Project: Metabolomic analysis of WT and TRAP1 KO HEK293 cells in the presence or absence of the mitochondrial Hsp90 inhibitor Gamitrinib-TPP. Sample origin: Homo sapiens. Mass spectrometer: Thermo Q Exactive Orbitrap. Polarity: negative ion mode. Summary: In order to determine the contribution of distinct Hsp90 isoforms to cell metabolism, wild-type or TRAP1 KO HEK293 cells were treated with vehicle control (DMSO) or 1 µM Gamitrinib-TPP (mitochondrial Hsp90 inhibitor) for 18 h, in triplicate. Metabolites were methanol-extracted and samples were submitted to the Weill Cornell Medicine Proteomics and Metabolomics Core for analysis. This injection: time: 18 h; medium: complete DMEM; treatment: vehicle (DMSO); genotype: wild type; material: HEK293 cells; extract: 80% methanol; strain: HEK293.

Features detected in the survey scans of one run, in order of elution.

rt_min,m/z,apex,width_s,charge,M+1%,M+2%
2.09,814.574,2.6e4,10,-,-,-
2.09,764.536,2.6e4,11,-,-,-
2.09,762.543,2.5e4,6,-,-,-
2.11,788.561,4.4e4,15,-,-,-
2.11,144.020,2.6e4,6,-,-,-
2.13,279.233,1.6e5,15,1,20,-
2.13,267.233,7.7e4,13,-,-,-
2.13,144.042,6.8e4,293,-,-,-
2.13,303.233,6.8e4,12,-,-,-
2.13,320.190,5.3e4,10,-,-,-
2.13,337.237,4.6e4,15,-,-,-
2.13,211.134,3.6e4,18,-,-,-
2.13,365.267,3.0e4,11,-,-,-
2.13,251.202,2.8e4,11,-,-,-
2.13,315.254,2.5e4,11,-,-,-
2.16,269.249,8.0e4,16,-,-,-
2.16,353.049,6.3e4,14,-,-,-
2.18,253.218,4.3e5,13,1,18,11
2.18,297.244,1.3e5,15,-,-,-
2.18,351.221,6.6e4,15,-,-,-
2.20,241.218,1.8e5,13,1,18,-
2.20,239.202,8.8e4,11,-,-,-
2.20,761.595,4.5e4,20,-,-,-
2.20,249.186,3.6e4,8,-,-,-
2.20,317.251,3.4e4,11,-,-,-
2.20,447.135,3.2e4,10,-,-,-
2.22,269.213,1.4e5,13,1,20,-
2.22,225.186,1.3e5,13,1,19,-
2.22,239.129,5.5e4,13,-,-,-
2.24,277.181,1.4e5,12,1,23,-
2.24,225.062,4.0e4,14,-,-,-
2.24,298.247,2.7e4,14,-,-,-
2.26,165.041,8.2e4,32,-,-,-
2.26,299.260,4.3e4,13,-,-,-
2.28,233.046,4.4e5,10,-,-,-
2.28,213.186,1.4e5,13,-,-,-
2.28,293.176,1.2e5,13,1,20,-
2.28,83.050,2.7e4,9,-,-,-
2.28,299.202,2.7e4,13,-,-,-
2.30,149.061,3.2e4,53,-,-,-
